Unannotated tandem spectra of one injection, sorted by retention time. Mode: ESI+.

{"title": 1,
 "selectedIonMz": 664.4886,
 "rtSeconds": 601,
 "mz": [621.4180, 563.3792, 505.3347, 447.2954, 409.2697, 389.2487, 380.2492, 325.2170, 305.8732, 267.1783, 247.8311, 186.1249, 117.0905, 81.0300],
 "intensity": [58, 70, 75, 72, 53, 58, 48, 49, 44, 50, 62, 53, 100, 46]}

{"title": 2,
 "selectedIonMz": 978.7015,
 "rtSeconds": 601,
 "mz": [975.6681, 975.1637, 974.6693, 795.5508, 737.5025, 679.4556, 563.3766, 505.3389, 360.2507, 302.2101, 244.1682, 175.1339, 157.1228, 117.0901],
 "intensity": [75, 100, 73, 31, 36, 38, 29, 45, 34, 37, 34, 50, 36, 80]}

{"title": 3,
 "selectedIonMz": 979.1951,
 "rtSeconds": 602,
 "mz": [975.6669, 975.1702, 974.6651, 853.5818, 795.5538, 679.4655, 563.3774, 447.3003, 273.1849, 244.1667, 175.1339, 157.1201, 117.0919, 87.0445],
 "intensity": [69, 79, 100, 39, 39, 64, 39, 38, 53, 39, 53, 41, 61, 66]}

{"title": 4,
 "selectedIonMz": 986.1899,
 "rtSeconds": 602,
 "mz": [986.1907, 969.6650, 911.6224, 853.5917, 796.5463, 795.5469, 737.5047, 680.4615, 679.4617, 621.4208, 563.3792, 505.3373, 447.2920, 87.0445],
 "intensity": [96, 60, 64, 63, 45, 81, 82, 47, 73, 90, 100, 54, 61, 49]}

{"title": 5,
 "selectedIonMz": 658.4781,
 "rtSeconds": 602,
 "mz": [563.3810, 496.3309, 467.3068, 447.2993, 438.2926, 409.2682, 389.2527, 380.2501, 267.1763, 244.1663, 233.1750, 186.1240, 175.1337, 117.0901],
 "intensity": [59, 52, 64, 100, 77, 66, 78, 85, 66, 65, 77, 69, 56, 74]}

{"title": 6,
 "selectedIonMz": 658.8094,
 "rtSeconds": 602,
 "mz": [621.4185, 467.3111, 447.2912, 438.2881, 389.2518, 305.8731, 267.1779, 248.1650, 247.8274, 215.1448, 175.1329, 117.0911, 99.0795, 81.0300],
 "intensity": [49, 84, 59, 79, 80, 49, 56, 48, 51, 52, 92, 100, 50, 50]}

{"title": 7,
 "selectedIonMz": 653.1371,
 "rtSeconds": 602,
 "mz": [447.2923, 339.1065, 338.1096, 337.1037, 215.1531, 186.1261, 175.1314, 117.0895, 99.0779, 87.0437],
 "intensity": [4, 4, 22, 100, 4, 3, 7, 4, 5, 3]}

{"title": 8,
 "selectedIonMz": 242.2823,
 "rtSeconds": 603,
 "mz": [242.2836, 184.0572, 175.0549, 166.9899, 133.9750, 105.0342, 99.1166, 90.9768, 85.1016],
 "intensity": [100, 3, 6, 5, 4, 6, 4, 4, 14]}

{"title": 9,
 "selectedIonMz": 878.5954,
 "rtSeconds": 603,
 "mz": [878.5945, 877.0550, 876.6915, 876.6203, 876.1251, 875.6246, 875.1315, 874.6119, 858.5874, 856.5986, 856.1036, 667.7943, 255.1522, 157.1231],
 "intensity": [100, 6, 11, 30, 23, 7, 7, 14, 7, 6, 10, 8, 6, 8]}

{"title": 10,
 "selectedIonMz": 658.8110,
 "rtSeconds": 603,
 "mz": [621.4133, 496.8279, 467.3059, 447.2910, 438.2889, 409.7673, 409.2656, 273.1834, 248.1641, 247.8284, 244.1666, 233.1735, 117.0903, 81.0304],
 "intensity": [60, 56, 65, 58, 74, 46, 54, 52, 50, 53, 64, 50, 100, 80]}

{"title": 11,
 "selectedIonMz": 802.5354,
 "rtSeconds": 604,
 "mz": [802.5411, 800.8933, 800.6164, 800.5536, 800.5054, 800.0453, 799.5227, 798.6193, 784.2203, 783.8831, 783.5472, 679.4662, 389.2507, 117.0879],
 "intensity": [100, 28, 7, 31, 11, 8, 8, 8, 18, 13, 18, 7, 7, 10]}

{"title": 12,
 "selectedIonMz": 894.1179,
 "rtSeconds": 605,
 "mz": [894.1193, 892.1437, 891.6510, 890.6637, 889.6289, 888.6439, 842.2473, 841.5845, 783.8604, 783.5366, 724.5683, 258.1665, 157.1267, 87.0428],
 "intensity": [100, 8, 22, 7, 7, 6, 7, 11, 9, 13, 6, 6, 6, 13]}

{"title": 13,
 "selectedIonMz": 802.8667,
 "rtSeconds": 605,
 "mz": [801.2314, 800.8891, 800.5737, 800.5287, 800.2327, 799.2361, 784.5477, 784.2043, 783.8726, 783.5574, 668.4506, 440.3028, 175.1344, 87.0431],
 "intensity": [82, 86, 49, 36, 21, 29, 28, 38, 100, 49, 19, 23, 25, 35]}

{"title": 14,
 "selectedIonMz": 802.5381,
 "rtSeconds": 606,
 "mz": [802.5426, 800.9689, 800.8915, 800.5590, 799.6089, 799.5787, 798.9123, 784.2094, 783.8964, 783.5359, 668.1264, 667.4559, 87.0430, 81.0305],
 "intensity": [100, 12, 31, 26, 7, 8, 16, 27, 17, 15, 11, 7, 12, 14]}

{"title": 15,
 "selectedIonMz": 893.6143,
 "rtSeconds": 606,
 "mz": [893.6186, 891.6530, 891.1478, 841.9052, 841.5799, 836.5961, 784.5449, 724.5385, 554.3748, 449.9162, 391.9430, 291.2172, 175.1349, 157.1192],
 "intensity": [100, 24, 23, 17, 12, 7, 7, 9, 6, 7, 7, 6, 14, 7]}

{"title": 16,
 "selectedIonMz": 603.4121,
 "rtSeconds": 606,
 "mz": [603.4082, 601.5701, 601.5253, 601.4693, 601.1940, 366.1337, 365.1306, 337.1083, 293.2029, 261.1143, 215.1304, 183.0717, 88.0470, 81.0304],
 "intensity": [100, 14, 21, 23, 11, 21, 31, 12, 10, 11, 9, 9, 9, 10]}

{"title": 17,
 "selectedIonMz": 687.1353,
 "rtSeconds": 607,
 "mz": [687.1389, 685.4356, 684.8026, 679.4861, 668.7835, 668.1241, 667.8002, 667.4526, 408.2679, 325.2192, 244.1682, 175.1302, 117.0881, 81.0289],
 "intensity": [88, 100, 12, 8, 11, 26, 47, 45, 9, 8, 16, 11, 12, 11]}

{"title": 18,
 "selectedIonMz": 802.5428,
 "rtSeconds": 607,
 "mz": [802.5412, 800.8873, 800.6182, 800.5551, 799.6453, 799.5793, 784.5275, 783.8759, 783.5383, 452.2828, 359.2099, 215.1515, 87.0447, 81.0324],
 "intensity": [100, 25, 15, 31, 7, 10, 9, 16, 15, 7, 7, 10, 7, 10]}

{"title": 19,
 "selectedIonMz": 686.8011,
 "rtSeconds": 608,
 "mz": [686.7992, 685.1353, 684.8112, 684.4799, 683.5035, 683.4423, 668.4606, 668.1174, 667.4620, 621.4194, 496.3259, 389.2509, 325.2132, 117.0893],
 "intensity": [100, 8, 8, 7, 6, 8, 11, 9, 14, 6, 7, 8, 7, 21]}

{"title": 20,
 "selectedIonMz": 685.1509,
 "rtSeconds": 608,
 "mz": [685.1462, 683.5173, 683.4279, 678.8127, 667.8049, 458.3026, 337.1047, 302.2062, 215.1382, 185.1163, 175.1287, 117.0924, 99.0787, 81.0312],
 "intensity": [100, 69, 84, 48, 55, 46, 53, 55, 66, 71, 62, 58, 56, 61]}

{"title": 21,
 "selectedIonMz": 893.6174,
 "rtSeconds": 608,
 "mz": [893.6221, 891.6443, 891.1389, 890.6260, 889.6236, 841.9171, 841.5708, 839.4063, 827.6073, 783.8698, 640.1615, 429.2713, 203.1406, 117.0880],
 "intensity": [100, 25, 14, 4, 5, 6, 5, 4, 5, 4, 5, 5, 4, 4]}

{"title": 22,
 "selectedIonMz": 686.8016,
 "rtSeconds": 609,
 "mz": [686.8015, 685.1497, 684.8065, 684.4702, 668.1185, 667.7899, 667.4359, 621.4135, 380.2481, 305.8742, 267.1800, 117.0926, 99.0788, 89.0578],
 "intensity": [100, 6, 10, 10, 9, 8, 8, 7, 5, 5, 6, 6, 10, 5]}

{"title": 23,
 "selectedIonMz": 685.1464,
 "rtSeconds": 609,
 "mz": [685.1480, 683.4529, 667.7929, 667.4544, 621.4197, 447.2841, 371.2502, 305.8736, 215.1538, 175.1319, 157.1215, 117.0915, 115.0722, 87.0432],
 "intensity": [74, 62, 38, 67, 51, 56, 41, 100, 63, 60, 57, 38, 44, 91]}

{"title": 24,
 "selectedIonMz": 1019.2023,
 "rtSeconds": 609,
 "mz": [1019.1990, 1017.6920, 1017.2274, 1016.7288, 1016.2242, 1015.7150, 1015.2466, 990.6749, 990.1883, 989.6871, 934.2097, 911.6297, 621.4212, 214.1408],
 "intensity": [100, 77, 13, 12, 12, 17, 7, 6, 11, 8, 6, 6, 5, 5]}

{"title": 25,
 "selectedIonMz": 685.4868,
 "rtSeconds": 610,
 "mz": [683.4326, 679.4685, 563.3834, 505.3359, 447.2921, 267.1768, 247.8294, 175.1330, 157.1209, 117.0908, 115.0740, 99.0824, 87.0433, 81.0303],
 "intensity": [60, 77, 61, 72, 51, 79, 47, 62, 69, 100, 80, 72, 74, 87]}

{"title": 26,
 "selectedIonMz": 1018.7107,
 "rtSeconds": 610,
 "mz": [1018.7094, 1016.7258, 1016.2485, 1015.7208, 1015.2260, 990.1873, 989.7131, 911.6425, 796.6260, 795.5644, 506.3390, 272.1872, 87.0440, 81.0321],
 "intensity": [100, 19, 26, 11, 10, 8, 6, 7, 4, 4, 6, 4, 5, 4]}

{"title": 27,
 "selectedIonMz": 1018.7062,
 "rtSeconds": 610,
 "mz": [1018.7040, 1016.7283, 1016.2296, 1015.7275, 1015.2189, 995.1881, 990.1899, 989.6976, 989.6230, 795.5385, 737.4929, 175.1341, 117.0879, 87.0436],
 "intensity": [100, 15, 16, 6, 10, 3, 3, 3, 3, 3, 5, 3, 3, 3]}

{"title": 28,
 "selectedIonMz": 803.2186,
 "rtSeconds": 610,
 "mz": [803.2192, 801.5659, 801.2245, 800.8922, 800.6281, 800.5534, 799.6058, 787.1847, 784.2086, 783.5408, 248.1610, 233.1746, 117.0920, 115.0728],
 "intensity": [100, 26, 20, 24, 8, 30, 8, 9, 8, 8, 8, 7, 12, 9]}

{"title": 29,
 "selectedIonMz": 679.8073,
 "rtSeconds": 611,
 "mz": [678.1031, 677.7914, 677.4104, 677.1196, 676.7858, 676.4584, 409.2681, 366.1404, 365.1367, 338.1125, 337.1056, 273.1849],
 "intensity": [3, 7, 28, 22, 10, 5, 4, 21, 100, 8, 40, 3]}

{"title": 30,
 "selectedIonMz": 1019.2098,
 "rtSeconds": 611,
 "mz": [1019.2102, 1017.6959, 1017.2415, 1016.7343, 1016.2227, 1015.7197, 1015.2328, 1015.1955, 995.1812, 989.6876, 795.5451, 737.5092, 679.4672, 87.0427],
 "intensity": [100, 47, 14, 21, 16, 9, 5, 5, 5, 3, 3, 3, 3, 4]}

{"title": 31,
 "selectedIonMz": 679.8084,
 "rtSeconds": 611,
 "mz": [677.7945, 677.4491, 677.4064, 677.1213, 676.7810, 631.3945, 551.3284, 496.8304, 447.2840, 366.1360, 365.1353, 338.1066, 337.1041, 175.1337],
 "intensity": [8, 16, 16, 18, 13, 4, 4, 3, 4, 17, 100, 14, 39, 5]}

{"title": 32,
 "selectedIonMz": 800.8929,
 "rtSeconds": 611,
 "mz": [799.2452, 798.2010, 795.5458, 792.2659, 787.1771, 679.4552, 475.2932, 467.3116, 341.1920, 200.1245, 117.0900, 115.0737, 87.0394, 81.0282],
 "intensity": [65, 77, 36, 38, 42, 53, 35, 40, 37, 94, 100, 39, 37, 47]}

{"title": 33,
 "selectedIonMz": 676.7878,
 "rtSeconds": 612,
 "mz": [676.7906, 673.4548, 505.3337, 467.3058, 409.2674, 371.2437, 366.1417, 365.1361, 338.1094, 337.1023, 247.8293, 215.1432, 186.1225, 115.0730],
 "intensity": [20, 4, 5, 6, 4, 4, 16, 100, 10, 48, 4, 4, 5, 4]}

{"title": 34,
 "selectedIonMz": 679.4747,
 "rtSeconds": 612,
 "mz": [677.7983, 677.4464, 677.1259, 676.7936, 409.2686, 366.1394, 365.1362, 338.1079, 337.1050, 247.8328, 244.1625, 186.1243, 117.0905, 99.0801],
 "intensity": [6, 18, 23, 14, 5, 22, 100, 11, 41, 5, 6, 6, 6, 4]}

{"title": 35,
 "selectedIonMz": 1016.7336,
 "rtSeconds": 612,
 "mz": [1016.7301, 1015.2036, 995.1941, 853.5781, 796.5498, 795.5410, 738.5045, 679.4582, 621.4260, 563.3729, 505.3350, 175.1338, 117.0899, 87.0437],
 "intensity": [100, 27, 14, 15, 16, 22, 14, 17, 17, 19, 23, 24, 28, 23]}

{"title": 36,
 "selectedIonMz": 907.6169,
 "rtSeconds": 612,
 "mz": [907.6182, 905.6364, 905.1438, 904.6077, 904.1377, 903.6204, 903.1327, 903.0754, 885.1031, 884.6237, 739.5738, 738.5616, 245.0986, 117.0905],
 "intensity": [100, 36, 35, 9, 16, 16, 39, 9, 12, 10, 10, 22, 9, 12]}

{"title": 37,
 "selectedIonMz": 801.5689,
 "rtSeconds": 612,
 "mz": [799.9078, 799.6354, 799.5713, 798.5409, 795.5626, 784.2155, 783.8880, 563.3763, 423.2674, 409.2730, 337.1039, 99.0803, 87.0444, 81.0305],
 "intensity": [54, 57, 96, 79, 52, 90, 69, 54, 66, 49, 51, 61, 100, 98]}

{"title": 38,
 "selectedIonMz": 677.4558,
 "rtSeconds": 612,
 "mz": [677.4595, 675.4584, 505.3366, 496.8341, 389.2558, 366.1418, 365.1371, 338.1070, 337.1028, 247.8310, 244.1729, 117.0893, 115.0719, 99.0789],
 "intensity": [15, 7, 4, 4, 6, 16, 100, 10, 47, 6, 4, 8, 4, 5]}

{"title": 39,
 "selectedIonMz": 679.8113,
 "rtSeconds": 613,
 "mz": [677.7900, 677.4197, 677.1180, 676.7874, 366.1360, 365.1356, 338.1046, 337.1052, 267.1767, 215.1418, 186.1225, 175.1344, 117.0898, 87.0432],
 "intensity": [8, 21, 23, 18, 26, 100, 12, 48, 14, 5, 6, 7, 10, 10]}

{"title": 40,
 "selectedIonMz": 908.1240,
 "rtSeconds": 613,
 "mz": [908.1245, 906.1353, 905.6436, 905.1426, 904.7355, 904.1428, 903.6248, 885.1144, 884.6179, 863.6026, 554.3833, 233.1750, 215.1624, 157.1227],
 "intensity": [100, 18, 12, 20, 5, 5, 14, 13, 4, 4, 4, 5, 4, 7]}

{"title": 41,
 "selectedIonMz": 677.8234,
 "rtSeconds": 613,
 "mz": [675.4532, 467.3100, 409.2688, 389.2596, 366.1396, 365.1355, 338.1082, 337.1042, 305.8710, 247.8316, 175.1374, 157.1179, 117.0902, 87.0440],
 "intensity": [7, 4, 7, 6, 14, 100, 9, 54, 6, 7, 5, 4, 9, 5]}

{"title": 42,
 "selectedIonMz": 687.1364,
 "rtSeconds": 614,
 "mz": [687.1382, 685.4845, 685.4359, 685.1519, 679.4632, 438.2914, 305.8715, 267.1786, 247.8324, 244.1661, 233.1750, 186.1255, 175.1323, 117.0906],
 "intensity": [100, 6, 12, 5, 4, 3, 3, 4, 3, 2, 3, 3, 3, 3]}

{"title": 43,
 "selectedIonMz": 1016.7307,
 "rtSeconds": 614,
 "mz": [1016.7379, 1015.1996, 1014.7679, 1013.7319, 995.1934, 853.5803, 795.5388, 737.5061, 679.4620, 621.4330, 563.3776, 447.2888, 117.0869, 87.0437],
 "intensity": [100, 53, 18, 20, 21, 16, 15, 15, 17, 24, 17, 17, 18, 55]}

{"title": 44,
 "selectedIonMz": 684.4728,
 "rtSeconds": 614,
 "mz": [679.4611, 621.4211, 505.3328, 467.3070, 447.2934, 438.2836, 380.2409, 325.2194, 306.2089, 305.8689, 233.1748, 175.1324, 117.0906, 87.0430],
 "intensity": [73, 47, 68, 55, 54, 45, 43, 53, 54, 48, 47, 49, 100, 44]}

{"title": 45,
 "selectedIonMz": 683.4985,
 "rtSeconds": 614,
 "mz": [680.4714, 679.4593, 447.2923, 409.2664, 380.2478, 366.1380, 365.1366, 337.1055, 305.8707, 267.1777, 247.8321, 117.0903, 87.0421, 81.0301],
 "intensity": [49, 64, 67, 55, 43, 82, 72, 47, 56, 61, 65, 100, 43, 44]}

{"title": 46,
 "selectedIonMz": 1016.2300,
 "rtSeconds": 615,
 "mz": [1016.2256, 1013.7551, 995.1907, 911.6393, 795.5517, 737.4979, 679.4587, 621.4154, 505.3310, 447.2937, 175.1329, 117.0929, 99.0784, 87.0418],
 "intensity": [100, 18, 12, 11, 12, 28, 16, 20, 13, 10, 11, 11, 13, 29]}

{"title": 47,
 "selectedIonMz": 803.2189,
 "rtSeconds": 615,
 "mz": [803.2211, 801.5802, 801.2303, 800.8904, 800.5554, 783.8715, 496.3360, 448.2998, 325.2213, 233.1741, 157.1118, 117.0910, 99.0792, 87.0415],
 "intensity": [100, 26, 23, 30, 18, 7, 10, 5, 5, 6, 5, 14, 7, 6]}

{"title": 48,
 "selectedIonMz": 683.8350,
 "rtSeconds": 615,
 "mz": [680.4757, 679.4667, 621.4162, 505.3329, 467.3067, 447.2929, 389.2494, 366.1382, 267.1786, 233.1745, 117.0908, 99.0793, 87.0429, 81.0305],
 "intensity": [55, 100, 73, 60, 49, 67, 83, 65, 63, 47, 87, 55, 55, 49]}

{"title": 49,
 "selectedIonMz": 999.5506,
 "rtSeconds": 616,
 "mz": [686.4389, 685.4352, 338.1088, 337.1043],
 "intensity": [10, 17, 19, 100]}

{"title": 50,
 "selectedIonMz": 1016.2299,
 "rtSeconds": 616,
 "mz": [1016.2275, 912.6270, 911.6242, 853.5831, 795.5446, 737.5050, 679.4592, 621.4183, 563.3857, 505.3321, 447.2906, 99.0791, 87.0431, 81.0292],
 "intensity": [100, 13, 16, 25, 19, 34, 27, 31, 19, 17, 14, 19, 41, 13]}

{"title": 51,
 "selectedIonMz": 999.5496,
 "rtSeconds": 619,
 "mz": [686.4404, 685.4366, 339.1100, 338.1069, 337.1049],
 "intensity": [8, 15, 4, 21, 100]}

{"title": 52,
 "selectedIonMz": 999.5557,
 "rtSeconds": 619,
 "mz": [686.4395, 685.4345, 338.1090, 337.1051],
 "intensity": [5, 15, 16, 100]}

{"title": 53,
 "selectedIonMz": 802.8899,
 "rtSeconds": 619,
 "mz": [802.8867, 801.2249, 800.8906, 800.5518, 795.5496, 737.4985, 621.4201, 447.2852, 389.2464, 331.2071, 215.1478, 186.1243, 87.0441, 81.0306],
 "intensity": [100, 19, 14, 10, 5, 4, 4, 4, 5, 4, 4, 6, 6, 5]}

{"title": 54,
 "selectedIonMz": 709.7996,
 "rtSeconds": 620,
 "mz": [707.5511, 707.5076, 707.4457, 707.1555, 706.8066, 706.4821, 706.1407, 687.8146, 687.4751, 687.1398, 686.8019, 663.4478, 366.1366, 365.1389],
 "intensity": [10, 13, 9, 7, 16, 22, 25, 29, 42, 81, 73, 10, 31, 100]}

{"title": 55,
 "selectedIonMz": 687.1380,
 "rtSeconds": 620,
 "mz": [687.1390, 685.4370, 685.1539, 679.4669, 621.4218, 247.8305, 117.0908],
 "intensity": [100, 79, 5, 4, 3, 2, 3]}

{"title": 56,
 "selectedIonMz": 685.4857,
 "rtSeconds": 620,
 "mz": [679.4642, 621.4216, 563.3782, 505.3349, 467.3070, 447.2933, 438.2870, 389.2523, 305.8734, 267.1758, 244.1661, 175.1333, 117.0905, 99.0792],
 "intensity": [100, 63, 45, 77, 46, 74, 67, 57, 48, 53, 49, 45, 65, 49]}

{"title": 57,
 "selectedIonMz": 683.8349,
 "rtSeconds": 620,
 "mz": [679.4653, 664.4585, 663.4555, 621.4197, 505.3320, 495.2654, 447.2946, 438.2888, 389.2539, 305.8743, 267.1779, 186.1240, 117.0907, 99.0798],
 "intensity": [96, 81, 100, 72, 83, 70, 76, 72, 60, 69, 75, 69, 65, 67]}

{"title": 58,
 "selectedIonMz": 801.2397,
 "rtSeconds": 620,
 "mz": [801.2355, 799.5866, 796.5439, 795.5583, 737.4941, 621.4131, 612.4083, 505.3384, 496.3273, 363.9189, 267.1782, 117.0896, 99.0796, 87.0440],
 "intensity": [100, 26, 27, 19, 38, 34, 21, 33, 22, 18, 24, 20, 33, 37]}

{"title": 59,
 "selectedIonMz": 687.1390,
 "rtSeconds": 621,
 "mz": [687.1392, 685.4373, 685.1522, 679.4643, 621.4171, 563.3728, 447.2957, 389.2514, 267.1782, 247.8310, 233.1755, 175.1327, 117.0895, 99.0801],
 "intensity": [100, 54, 4, 3, 2, 2, 2, 2, 2, 2, 2, 2, 3, 2]}

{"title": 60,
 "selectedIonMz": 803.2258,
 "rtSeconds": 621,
 "mz": [803.2242, 801.5732, 801.2361, 800.8881, 800.5496, 612.4155, 554.8762, 525.3523, 496.8310, 467.3117, 447.2949, 157.1237, 117.0921, 87.0432],
 "intensity": [100, 21, 16, 8, 9, 4, 4, 6, 4, 5, 4, 4, 7, 5]}

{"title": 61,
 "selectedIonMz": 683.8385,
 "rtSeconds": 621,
 "mz": [679.4625, 664.4586, 621.4196, 563.3754, 505.3368, 467.3135, 447.2957, 438.2896, 409.2660, 305.8759, 267.1785, 247.8306, 117.0897, 81.0309],
 "intensity": [88, 61, 59, 74, 71, 67, 100, 59, 63, 63, 68, 62, 76, 60]}

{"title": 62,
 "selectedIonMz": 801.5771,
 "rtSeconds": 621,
 "mz": [801.5720, 799.9263, 795.5483, 737.4990, 679.4728, 554.3837, 525.3538, 467.3203, 447.2933, 389.2510, 233.1729, 175.1344, 143.0808, 117.0930],
 "intensity": [100, 28, 49, 28, 28, 39, 29, 29, 37, 28, 32, 55, 28, 39]}

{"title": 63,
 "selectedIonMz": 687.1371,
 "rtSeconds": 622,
 "mz": [687.1382, 685.4361, 685.1519, 679.4656, 621.4130, 438.2898, 409.2695, 389.2527, 325.2203, 305.8718, 267.1782, 247.8306, 186.1248, 117.0904],
 "intensity": [100, 47, 5, 4, 2, 2, 3, 2, 2, 3, 3, 3, 2, 3]}

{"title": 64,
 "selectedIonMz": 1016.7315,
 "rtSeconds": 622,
 "mz": [1016.7327, 1015.1989, 1014.2397, 853.5833, 795.5453, 737.5059, 679.4611, 621.4167, 563.3792, 505.3348, 447.2924, 175.1321, 117.0895, 99.0794],
 "intensity": [100, 19, 17, 20, 23, 26, 19, 22, 16, 15, 15, 16, 14, 13]}

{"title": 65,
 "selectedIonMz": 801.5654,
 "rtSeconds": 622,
 "mz": [801.5696, 799.9125, 799.5677, 796.2302, 795.5476, 737.5084, 679.4531, 525.3423, 505.3319, 438.2946, 389.2581, 267.1772, 175.1324, 87.0421],
 "intensity": [100, 18, 18, 19, 21, 22, 20, 23, 18, 19, 17, 24, 32, 35]}

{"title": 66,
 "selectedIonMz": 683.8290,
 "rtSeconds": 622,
 "mz": [679.4637, 621.4183, 563.3770, 525.3507, 505.3360, 447.2966, 438.2877, 409.2668, 389.2489, 325.2191, 267.1762, 247.8295, 117.0903, 99.0796],
 "intensity": [85, 87, 56, 56, 62, 67, 76, 70, 61, 63, 60, 57, 100, 70]}

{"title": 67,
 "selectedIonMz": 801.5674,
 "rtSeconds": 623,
 "mz": [801.5680, 799.9113, 799.6047, 737.4993, 679.4719, 563.3812, 505.3371, 496.8344, 496.3308, 429.2836, 389.2522, 215.1446, 175.1345, 87.0420],
 "intensity": [100, 16, 14, 19, 15, 15, 13, 15, 17, 14, 14, 18, 14, 16]}

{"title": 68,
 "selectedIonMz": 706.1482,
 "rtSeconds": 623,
 "mz": [706.1486, 704.4737, 703.8186, 687.4759, 687.1364, 686.8054, 679.4713, 607.4005, 379.2480, 366.1327, 365.1367, 337.1107, 247.1532, 233.1715],
 "intensity": [68, 9, 5, 24, 38, 43, 7, 5, 5, 12, 100, 5, 5, 6]}

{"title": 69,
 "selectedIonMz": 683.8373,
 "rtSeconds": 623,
 "mz": [679.4617, 621.4178, 563.3768, 505.3337, 496.3316, 447.2932, 438.2911, 389.2524, 363.9147, 331.2150, 305.8718, 267.1797, 247.8318, 117.0899],
 "intensity": [100, 62, 51, 56, 47, 87, 50, 61, 48, 45, 59, 49, 79, 63]}

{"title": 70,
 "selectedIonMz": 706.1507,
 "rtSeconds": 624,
 "mz": [706.1468, 704.4858, 704.1592, 702.4959, 687.8038, 687.4765, 687.1428, 686.8047, 525.3553, 366.1422, 365.1365, 337.1008, 99.0794, 81.0310],
 "intensity": [74, 14, 11, 4, 10, 16, 31, 29, 4, 21, 100, 4, 6, 6]}

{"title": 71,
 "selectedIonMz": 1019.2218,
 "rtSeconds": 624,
 "mz": [1019.2125, 1017.6871, 1017.2324, 1016.7269, 1016.2358, 969.6713, 911.6313, 853.5840, 795.5478, 737.5074, 621.4177, 505.3371, 447.2961, 87.0435],
 "intensity": [100, 6, 6, 9, 9, 2, 2, 2, 3, 2, 2, 2, 2, 3]}

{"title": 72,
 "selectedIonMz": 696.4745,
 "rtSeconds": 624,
 "mz": [696.4767, 694.5673, 694.4746, 693.5598, 693.4547, 692.8004, 680.7962, 554.3544, 466.3059, 445.2761, 380.7584, 233.1681, 215.1459, 175.1355],
 "intensity": [100, 37, 16, 50, 12, 14, 18, 11, 11, 16, 11, 11, 16, 10]}

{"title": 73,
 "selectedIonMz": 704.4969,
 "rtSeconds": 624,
 "mz": [702.6081, 702.1687, 687.1342, 686.8036, 563.3755, 366.1369, 365.1361, 365.0707, 302.2088, 175.1311, 157.1171, 115.0734, 101.0955, 101.0692],
 "intensity": [7, 14, 18, 33, 10, 40, 100, 9, 8, 8, 9, 8, 7, 8]}

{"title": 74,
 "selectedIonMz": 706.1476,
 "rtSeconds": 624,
 "mz": [706.1486, 704.4899, 704.1559, 703.8193, 687.8184, 687.4701, 687.1380, 686.8051, 367.1451, 366.1438, 365.1347, 233.1770, 117.0895, 87.0445],
 "intensity": [100, 15, 8, 8, 8, 12, 28, 23, 5, 18, 93, 6, 5, 6]}

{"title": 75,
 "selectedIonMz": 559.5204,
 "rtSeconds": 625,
 "mz": [559.5184, 557.4600, 555.6924, 515.3153, 509.2853, 457.2764, 388.8794, 337.1253, 282.2979, 255.2299, 225.0507, 216.9232, 89.0581, 87.0434],
 "intensity": [100, 2, 2, 5, 2, 3, 2, 1, 2, 2, 3, 2, 3, 4]}

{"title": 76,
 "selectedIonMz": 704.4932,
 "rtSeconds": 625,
 "mz": [704.4893, 702.4917, 701.4969, 687.2070, 687.1376, 686.8084, 679.4623, 445.2888, 366.1415, 365.1350, 273.1863, 267.1753, 175.1321, 115.0732],
 "intensity": [15, 11, 14, 8, 13, 14, 7, 7, 15, 100, 8, 10, 12, 7]}

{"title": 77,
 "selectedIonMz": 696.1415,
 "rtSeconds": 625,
 "mz": [694.5686, 694.4875, 693.9905, 693.5605, 693.4722, 693.1352, 692.4678, 525.3639, 337.1053, 295.8572, 258.1601, 117.0915, 99.0784, 87.0409],
 "intensity": [54, 24, 17, 100, 28, 35, 28, 31, 23, 21, 23, 23, 29, 30]}

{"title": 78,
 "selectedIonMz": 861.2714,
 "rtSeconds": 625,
 "mz": [861.2618, 859.6779, 859.6085, 859.2780, 859.0972, 858.6700, 858.5952, 857.6731, 804.2178, 803.8942, 803.5543, 803.2146, 795.5468, 99.0811],
 "intensity": [100, 9, 35, 15, 6, 22, 7, 42, 6, 12, 9, 14, 8, 8]}

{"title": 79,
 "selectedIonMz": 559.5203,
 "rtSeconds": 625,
 "mz": [559.5195, 556.5433, 556.3850, 516.3127, 515.3198, 513.3509, 488.4547, 440.3088, 412.4336, 305.7702, 274.1174, 251.1788, 213.0676, 141.1545],
 "intensity": [100, 1, 1, 1, 3, 1, 1, 1, 1, 1, 1, 1, 1, 1]}

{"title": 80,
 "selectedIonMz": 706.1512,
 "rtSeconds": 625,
 "mz": [706.1512, 704.5068, 704.1544, 703.8235, 703.5215, 687.4767, 687.1364, 686.8102, 419.2542, 366.1357, 365.1361, 186.1245, 117.0910, 87.0427],
 "intensity": [100, 17, 5, 6, 8, 14, 13, 16, 12, 7, 77, 5, 7, 12]}

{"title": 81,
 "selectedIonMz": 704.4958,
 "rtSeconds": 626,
 "mz": [702.5268, 702.4861, 687.4702, 687.1393, 686.8084, 503.3282, 419.2527, 366.1393, 365.1377, 273.1865, 185.1172, 117.0915, 99.0805, 81.0313],
 "intensity": [7, 8, 7, 11, 12, 8, 13, 18, 100, 9, 9, 14, 14, 10]}

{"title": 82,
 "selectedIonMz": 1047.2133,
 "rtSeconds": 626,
 "mz": [1047.2119, 1045.2355, 1044.7332, 1044.2273, 1024.7363, 1024.2363, 1023.6870, 1019.7107, 1019.1999, 1018.7060, 914.6352, 233.1830, 175.1347, 87.0436],
 "intensity": [100, 15, 8, 12, 6, 7, 6, 9, 6, 10, 6, 5, 7, 12]}

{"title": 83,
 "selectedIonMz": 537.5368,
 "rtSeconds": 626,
 "mz": [537.5375, 535.3345, 300.3134, 299.3065, 284.3048, 283.2825, 282.2801, 281.2941, 226.9524, 216.8882],
 "intensity": [50, 3, 5, 24, 4, 17, 100, 16, 4, 3]}

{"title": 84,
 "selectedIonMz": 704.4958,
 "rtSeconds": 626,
 "mz": [704.4862, 687.1398, 467.3234, 447.2910, 419.2512, 366.1385, 365.1360, 363.9151, 267.1765, 247.8289, 229.1443, 117.0915, 99.0791, 87.0424],
 "intensity": [20, 17, 10, 14, 10, 20, 100, 9, 10, 10, 9, 11, 17, 16]}

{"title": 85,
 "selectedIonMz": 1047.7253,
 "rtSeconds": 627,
 "mz": [1047.7230, 1046.2163, 1045.7421, 1045.2404, 1044.7365, 1044.2344, 1024.7137, 1023.6870, 1019.2265, 1018.6998, 801.0219, 447.3003, 186.1269, 87.0447],
 "intensity": [100, 3, 8, 13, 13, 8, 3, 5, 4, 7, 3, 4, 5, 8]}

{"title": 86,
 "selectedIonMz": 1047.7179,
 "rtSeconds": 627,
 "mz": [1047.7203, 1045.7460, 1045.2280, 1044.7330, 1044.6307, 1044.2218, 1024.7002, 1024.2012, 1023.6934, 1019.1959, 1018.7195, 737.4875, 679.4557, 87.0429],
 "intensity": [100, 15, 16, 11, 3, 12, 4, 5, 4, 3, 4, 3, 3, 4]}

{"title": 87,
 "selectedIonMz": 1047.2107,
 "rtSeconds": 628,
 "mz": [1047.2092, 1045.2445, 1044.7382, 1044.2268, 1024.7314, 1024.1918, 1023.6957, 795.5550, 738.5113, 389.2530, 186.1276, 117.0895, 87.0419, 81.0284],
 "intensity": [100, 12, 20, 15, 5, 8, 6, 4, 5, 3, 3, 5, 6, 4]}

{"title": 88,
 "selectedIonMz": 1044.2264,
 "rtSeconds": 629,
 "mz": [1044.2256, 1041.7600, 1039.1646, 1024.7096, 1024.1880, 1023.6907, 969.6501, 911.6324, 853.5803, 679.4545, 621.4227, 505.3236, 130.9322, 87.0427],
 "intensity": [100, 17, 15, 17, 44, 38, 20, 30, 28, 24, 40, 15, 15, 38]}

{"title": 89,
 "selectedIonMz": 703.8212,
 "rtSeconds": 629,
 "mz": [703.8158, 701.5074, 700.4801, 699.9701, 467.3143, 447.3007, 389.2550, 365.1351, 233.1742, 186.1265, 117.0917, 99.0786, 87.0425, 81.0286],
 "intensity": [35, 38, 39, 35, 36, 35, 36, 100, 35, 44, 35, 38, 51, 33]}

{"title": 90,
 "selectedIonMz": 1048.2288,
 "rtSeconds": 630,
 "mz": [1048.2288, 1046.7065, 1046.2510, 1046.1837, 1045.7495, 1045.2380, 1044.7238, 1044.2253, 1024.7225, 1023.7028, 911.6221, 795.5512, 563.3712, 87.0424],
 "intensity": [100, 64, 7, 2, 16, 15, 16, 9, 2, 2, 2, 3, 3, 5]}

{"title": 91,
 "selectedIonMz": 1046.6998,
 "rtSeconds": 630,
 "mz": [1046.7094, 1044.7139, 1044.2228, 1024.7194, 1024.1910, 1023.7011, 854.5891, 795.5537, 679.4583, 203.1291, 175.1298, 117.0893, 101.0999, 87.0427],
 "intensity": [100, 13, 13, 5, 7, 9, 4, 6, 5, 5, 5, 6, 4, 8]}

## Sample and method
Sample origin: Homo sapiens
Mass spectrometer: maXis
Material: feces
Project: Danone fermentation study
